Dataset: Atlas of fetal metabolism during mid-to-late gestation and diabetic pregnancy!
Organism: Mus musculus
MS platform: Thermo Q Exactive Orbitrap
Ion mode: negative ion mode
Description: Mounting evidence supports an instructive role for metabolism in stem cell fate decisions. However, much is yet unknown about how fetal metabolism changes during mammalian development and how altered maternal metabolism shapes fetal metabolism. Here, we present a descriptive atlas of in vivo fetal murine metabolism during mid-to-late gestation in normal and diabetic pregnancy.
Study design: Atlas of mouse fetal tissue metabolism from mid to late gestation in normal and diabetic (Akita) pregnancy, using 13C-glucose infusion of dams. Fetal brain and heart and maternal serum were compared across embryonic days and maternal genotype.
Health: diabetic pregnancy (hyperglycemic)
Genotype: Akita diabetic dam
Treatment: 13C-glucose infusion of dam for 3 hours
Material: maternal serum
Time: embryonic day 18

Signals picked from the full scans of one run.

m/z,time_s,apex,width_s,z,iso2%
132.029,373,2.1e5,29,-,-
341.170,373,1.9e5,19,1,-
182.954,373,8.8e4,104,-,-
182.956,373,8.2e4,42,-,-
316.979,373,6.5e4,29,-,-
339.191,373,6.4e4,19,-,-
120.065,373,4.7e4,19,-,-
966.343,373,4.5e4,32,3,-
230.102,373,4.4e4,16,-,-
283.067,373,4.3e4,23,-,-
346.160,373,3.8e4,19,-,-
182.995,373,3.7e4,57,-,-
869.910,373,3.5e4,19,-,-
217.081,373,3.1e4,26,-,-
361.173,373,2.7e4,16,-,-
292.150,373,2.5e4,13,-,-
552.257,373,2.2e4,13,-,-
869.607,373,2.2e4,45,-,-
233.065,373,2.2e4,29,-,-
333.994,373,1.8e4,20,-,-
222.097,376,5.9e5,23,1,-
101.023,376,4.8e5,23,1,-
139.042,376,2.7e5,26,-,-
138.038,376,2.2e5,26,-,-
220.118,376,1.3e5,19,-,-
205.070,376,1.2e5,23,-,-
239.002,376,8.1e4,29,-,-
158.117,376,7.9e4,23,-,-
966.455,376,6.4e4,39,3,-
99.043,376,6.3e4,26,-,-
363.152,376,5.6e4,16,-,-
94.954,376,3.0e4,226,-,-
349.080,376,2.6e4,13,-,-
290.087,376,2.5e4,45,-,-
260.113,376,2.4e4,19,-,-
83.012,376,2.2e4,23,-,-
238.006,376,2.2e4,29,-,-
309.020,376,1.8e4,19,-,-
203.102,376,1.5e4,19,-,-
164.037,380,2.0e5,16,-,-
189.087,380,1.2e5,23,-,-
182.936,380,1.1e5,49,-,-
201.123,380,8.1e4,16,-,-
141.015,380,5.2e4,20,-,-
135.011,380,4.9e4,36,-,-
185.005,380,4.3e4,20,-,-
228.086,380,3.7e4,33,-,-
327.158,380,3.3e4,20,-,-
94.969,380,3.2e4,216,-,-
327.055,380,3.1e4,20,-,-
135.071,380,3.0e4,29,-,-
200.066,380,2.6e4,19,-,-
376.147,380,2.6e4,13,-,-
204.029,380,2.5e4,42,-,-
185.028,380,2.2e4,23,-,-
160.060,380,2.1e4,38,-,-
342.117,380,2.0e4,13,-,-
132.065,380,1.9e4,32,-,-
304.100,380,1.9e4,13,-,-
328.923,380,1.7e4,16,-,-
195.073,383,1.4e5,16,-,-
95.979,383,1.3e5,826,-,-
347.057,383,1.1e5,16,-,-
245.113,383,9.1e4,16,-,-
334.990,383,7.3e4,29,-,-
276.930,383,7.0e4,58,-,-
308.994,383,5.9e4,26,-,-
184.966,383,5.5e4,23,-,-
243.122,383,3.9e4,16,-,-
384.179,383,3.8e4,13,-,-
154.946,383,3.4e4,51,-,-
235.066,383,3.2e4,13,-,-
94.991,383,2.6e4,16,-,-
173.956,383,2.6e4,45,-,-
159.039,383,2.3e4,20,-,-
224.998,383,2.1e4,13,-,-
174.953,383,1.9e4,42,-,-
166.109,383,1.9e4,26,-,-
135.032,383,1.7e4,26,-,-
129.999,383,1.6e4,38,-,-
287.051,386,3.3e5,23,1,-
163.023,386,2.9e5,35,1,-
146.044,386,2.2e5,20,-,-
116.034,386,1.2e5,23,-,-
122.966,386,7.4e4,57,-,-
103.002,386,6.7e4,32,-,-
193.034,386,6.6e4,26,-,-
175.060,386,4.7e4,32,-,-
188.938,386,4.2e4,20,-,-
262.122,386,4.2e4,20,-,-
248.059,386,4.1e4,23,-,-
359.097,386,3.5e4,16,-,-
311.003,386,2.6e4,51,-,-
329.123,386,2.6e4,51,-,-
166.956,386,2.4e4,51,-,-
194.939,386,2.4e4,45,-,-
140.976,386,2.3e4,48,-,-
192.086,386,2.3e4,13,-,-
197.956,386,2.0e4,48,-,-
253.092,386,1.9e4,13,-,-
94.976,386,1.7e4,51,-,-
361.005,386,1.7e4,16,-,-
100.984,390,3.0e5,291,-,-
189.002,390,1.6e5,16,-,-
173.081,390,6.4e4,20,-,-
309.006,390,4.2e4,64,-,-
340.985,390,2.8e4,13,-,-
123.900,390,2.2e4,29,-,-
197.021,393,4.5e5,16,1,-
78.917,393,3.6e5,10,-,-
102.054,393,2.9e5,23,-,-
303.057,393,2.4e5,23,1,-
333.067,393,1.4e5,13,-,-
272.053,393,1.2e5,26,-,-
378.107,393,7.3e4,16,-,-
318.000,393,7.2e4,16,-,-
331.052,393,6.0e4,16,-,-
361.062,393,3.9e4,13,-,-
274.050,393,3.6e4,13,-,-
246.960,393,3.3e4,32,-,-
207.050,393,2.3e4,20,-,-
284.124,393,1.7e4,23,-,-
224.978,396,2.5e5,13,-,-
272.943,396,1.6e5,19,-,-
359.046,396,1.5e5,20,-,-
270.945,396,1.5e5,19,-,-
357.030,396,8.6e4,13,-,-
316.002,396,7.2e4,16,-,-
268.928,396,6.8e4,13,-,-
377.057,396,6.7e4,20,-,-
211.000,396,6.5e4,19,-,-
191.055,396,4.1e4,23,-,-
365.048,396,3.9e4,19,-,-
444.958,396,3.8e4,13,-,-
178.070,396,3.3e4,16,-,-
154.016,396,3.3e4,20,-,-
220.146,396,2.0e4,61,-,-
149.044,399,4.4e5,23,-,-
257.077,399,4.3e5,19,1,17
411.081,399,4.3e5,16,1,-
205.036,399,3.8e5,16,-,-
125.034,399,2.0e5,19,-,-
168.017,399,2.0e5,19,-,-
425.104,399,1.4e5,10,-,-
214.954,399,1.1e5,13,-,-
305.043,399,1.1e5,34,-,-
214.782,399,8.3e4,13,-,-
216.779,399,8.0e4,13,-,-
279.003,399,6.8e4,16,-,-
230.968,399,6.3e4,13,-,-
185.020,399,5.4e4,13,-,-
433.062,399,5.2e4,13,-,-
260.087,399,5.1e4,13,-,-
212.784,399,4.6e4,13,-,-
134.986,399,4.1e4,39,-,-
135.046,399,4.0e4,42,-,-
218.777,399,3.9e4,13,-,-
135.023,399,3.4e4,36,-,-
252.883,403,5.7e5,19,-,-
254.881,403,5.6e5,19,-,-
239.114,403,4.2e5,16,-,-
140.918,403,2.4e5,28,-,-
341.007,403,2.0e5,16,-,-
202.996,403,1.6e5,19,-,-
296.063,403,1.5e5,19,-,-
342.010,403,1.1e5,16,-,-
340.013,403,1.1e5,13,-,-
167.012,403,1.1e5,16,-,-
297.057,403,9.8e4,13,-,-
167.027,403,9.1e4,19,-,-
376.864,403,8.0e4,13,-,-
282.118,403,7.7e4,16,-,-
176.903,403,7.4e4,13,-,-
204.993,403,6.0e4,13,-,-
253.882,403,5.9e4,13,-,-
298.069,403,5.3e4,13,-,-
132.866,403,4.3e4,19,-,-
181.070,406,4.8e5,22,1,-
136.876,406,4.5e5,18,-,-
138.874,406,4.4e5,22,-,-
330.917,406,3.2e5,16,1,42
269.014,406,3.0e5,16,-,-
182.823,406,2.8e5,13,-,-
286.911,406,2.7e5,15,-,-
267.017,406,2.7e5,19,-,-
142.915,406,2.5e5,28,-,-
96.978,406,2.2e5,18,-,-
312.907,406,2.2e5,16,1,48
292.003,406,1.9e5,22,-,-
290.005,406,1.8e5,22,-,-
140.871,406,1.5e5,22,-,-
184.821,406,1.3e5,13,-,-
267.991,406,1.3e5,19,-,-
180.825,406,1.3e5,16,-,-
187.090,406,1.3e5,22,-,-
306.011,406,1.1e5,34,-,-
288.908,406,1.1e5,13,-,-
130.956,406,1.1e5,22,-,-
224.001,406,8.7e4,16,-,-
329.921,406,8.1e4,16,-,-
291.064,406,7.9e4,13,-,-
174.039,406,7.8e4,19,-,-
266.004,406,7.5e4,13,-,-
232.923,406,7.4e4,13,-,-
311.910,406,6.4e4,16,-,-
349.961,406,6.0e4,18,-,-
132.953,406,5.3e4,15,-,-
198.830,406,5.1e4,13,-,-
347.963,406,4.6e4,13,-,-
225.064,409,5.7e5,15,-,-
360.028,409,4.4e5,15,1,106
170.832,409,4.2e5,25,-,-
368.046,409,3.8e5,12,-,-
247.092,409,3.3e5,21,-,-
220.057,409,3.1e5,18,-,-
366.048,409,3.1e5,15,-,-
252.099,409,2.9e5,15,-,-
285.044,409,2.8e5,15,-,-
172.828,409,2.3e5,25,-,-
209.933,409,2.3e5,15,-,-
173.007,409,2.2e5,37,-,-
330.018,409,2.0e5,12,-,-
348.085,409,1.8e5,21,-,-
157.013,409,1.8e5,12,-,-
290.990,409,1.8e5,18,-,-
222.064,409,1.7e5,18,-,-
288.991,409,1.6e5,21,-,-
332.016,409,1.6e5,12,-,-
254.105,409,1.6e5,12,-,-
338.036,409,1.5e5,12,-,-
255.109,409,1.4e5,15,-,-
110.974,409,1.4e5,19,-,-
96.964,409,1.3e5,12,-,-
364.032,409,1.3e5,12,-,-
336.038,409,1.3e5,15,-,-
252.940,409,1.1e5,12,-,-
222.055,409,1.1e5,46,-,-
361.005,409,1.0e5,12,-,-
333.028,409,9.8e4,12,-,-
363.039,409,9.5e4,12,-,-
198.953,409,9.5e4,76,-,-
365.035,409,9.3e4,12,-,-
80.964,409,9.1e4,38,-,-
362.954,409,8.8e4,12,-,-
120.011,409,8.7e4,25,-,-
211.930,409,8.6e4,13,-,-
196.832,409,8.3e4,18,-,-
331.021,409,8.0e4,12,-,-
291.082,409,7.7e4,12,-,-
132.945,409,7.6e4,12,-,-
157.027,409,7.1e4,15,-,-
160.023,409,7.0e4,21,-,-
289.995,409,7.0e4,28,-,-
244.021,409,6.8e4,15,-,-
190.034,409,6.5e4,13,-,-
96.962,409,6.4e4,15,-,-
213.076,409,6.1e4,13,-,-
284.048,409,5.6e4,13,-,-
194.835,409,5.5e4,15,-,-
206.029,409,5.2e4,19,-,-
236.076,409,4.2e4,19,-,-
256.112,412,5.8e5,15,-,-
319.005,412,4.4e5,18,1,36
253.102,412,4.1e5,15,-,-
283.029,412,3.8e5,15,-,-
209.029,412,3.5e5,70,-,-
158.032,412,3.4e5,18,-,-
251.095,412,3.4e5,15,-,-
96.994,412,3.3e5,18,-,-
96.958,412,3.1e5,15,-,-
160.060,412,3.1e5,18,-,-
285.119,412,3.1e5,15,-,-
284.116,412,2.8e5,15,-,-
168.835,412,2.7e5,25,-,-
292.089,412,2.6e5,15,-,-
97.003,412,2.5e5,18,-,-
326.063,412,2.1e5,12,-,-
316.079,412,2.1e5,12,-,-
162.066,412,2.1e5,15,-,-
289.079,412,1.8e5,12,-,-
157.042,412,1.7e5,15,-,-
259.122,412,1.6e5,15,-,-
189.087,412,1.5e5,21,-,-
287.072,412,1.5e5,12,-,-
156.982,412,1.5e5,15,-,-
322.099,412,1.4e5,12,-,-
226.011,412,1.4e5,25,-,-
273.100,412,1.3e5,18,-,-
313.055,412,1.2e5,18,-,-
233.077,412,1.2e5,15,-,-
98.955,412,1.2e5,18,-,-
290.087,412,1.1e5,12,-,-
190.050,412,9.1e4,21,-,-
174.827,412,9.0e4,21,-,-
650.136,412,8.5e4,18,-,-
194.009,412,7.7e4,15,-,-
338.061,412,7.2e4,12,-,-
98.939,412,6.9e4,28,-,-
94.923,415,5.7e5,34,-,-
344.073,415,4.1e5,15,-,-
351.056,415,3.0e5,15,-,-
218.939,415,2.2e5,21,-,-
154.026,415,2.1e5,12,-,-
325.025,415,2.0e5,15,-,-
176.008,415,1.9e5,12,-,-
72.942,415,1.8e5,15,-,-
152.882,415,1.8e5,31,-,-
150.885,415,1.6e5,31,-,-
220.936,415,1.5e5,21,-,-
257.053,415,1.4e5,15,-,-
118.063,415,1.4e5,18,-,-
140.008,415,1.3e5,18,-,-
215.054,415,1.3e5,43,-,-
108.900,415,1.3e5,28,-,-
318.009,415,1.3e5,12,-,-
289.049,415,1.2e5,15,-,-
346.070,415,1.2e5,12,-,-
98.991,415,1.2e5,18,-,-
208.984,415,1.1e5,34,-,-
310.926,415,1.1e5,18,-,-
118.015,415,1.0e5,15,-,-
353.053,415,8.9e4,12,-,-
210.841,415,8.3e4,18,-,-
206.048,415,7.9e4,25,-,-
272.953,415,7.3e4,15,-,-
100.969,415,6.8e4,18,-,-
322.015,415,6.4e4,12,-,-
154.879,415,6.3e4,25,-,-
161.007,415,5.6e4,43,-,-
188.091,415,5.5e4,25,-,-
285.060,415,5.0e4,15,-,-
289.061,415,4.7e4,82,-,-
275.053,418,4.6e5,24,1,37
265.996,418,3.9e5,24,-,-
298.113,418,3.3e5,15,-,-
133.050,418,3.1e5,24,-,-
304.133,418,2.7e5,15,-,-
225.053,418,2.6e5,37,-,-
299.023,418,2.3e5,15,-,-
306.098,418,2.1e5,12,-,-
304.015,418,1.7e5,31,-,-
71.012,418,1.6e5,15,-,-
72.008,418,1.3e5,15,-,-
96.920,418,1.3e5,31,-,-
223.037,418,1.2e5,31,-,-
98.954,418,1.2e5,21,-,-
185.011,418,1.1e5,21,-,-
96.971,418,1.1e5,31,-,-
110.897,418,9.4e4,28,-,-
308.929,418,9.1e4,15,-,-
96.981,418,8.7e4,18,-,-
184.060,418,8.5e4,116,-,-
154.927,418,7.5e4,25,-,-
159.065,418,7.2e4,30,-,-
181.027,418,6.2e4,28,-,-
195.080,421,5.5e5,16,-,-
263.998,421,4.3e5,28,-,-
195.039,421,3.8e5,16,-,-
195.121,421,3.6e5,25,-,-
195.042,421,3.3e5,13,-,-
214.993,421,3.2e5,18,-,-
196.063,421,2.2e5,34,-,-
221.011,421,1.8e5,25,-,-
214.986,421,1.5e5,16,-,-
223.086,421,1.5e5,37,-,-
196.083,421,1.4e5,18,-,-
157.055,421,1.3e5,25,-,-
274.976,421,1.3e5,12,-,-
197.087,421,1.3e5,13,-,-
221.095,421,1.1e5,31,-,-
300.119,421,9.2e4,40,-,-
203.074,421,8.7e4,12,-,-
124.999,421,7.8e4,13,-,-
198.133,421,7.5e4,16,-,-
227.102,421,5.6e4,88,-,-
387.111,424,5.3e5,16,-,-
381.133,424,5.0e5,16,1,20
399.093,424,4.7e5,13,-,-
375.113,424,4.5e5,16,-,-
214.946,424,3.7e5,24,-,-
388.114,424,3.6e5,16,-,-
391.108,424,2.5e5,13,-,-
388.123,424,2.5e5,12,-,-
378.123,424,2.4e5,16,-,-
376.116,424,2.4e5,16,-,-
377.119,424,2.1e5,16,-,-
212.019,424,2.0e5,16,-,-
269.053,424,1.7e5,13,-,-
395.138,424,1.5e5,12,-,-
380.129,424,1.1e5,12,-,-
255.012,424,1.0e5,15,-,-
222.959,424,9.1e4,25,-,-
233.029,424,8.9e4,16,-,-
217.954,424,8.2e4,27,-,-
316.113,424,6.4e4,12,-,-
91.029,427,5.5e5,13,-,-
382.102,427,4.8e5,16,-,-
392.128,427,3.8e5,16,-,-
220.966,427,3.4e5,37,-,-
292.071,427,2.0e5,12,-,-
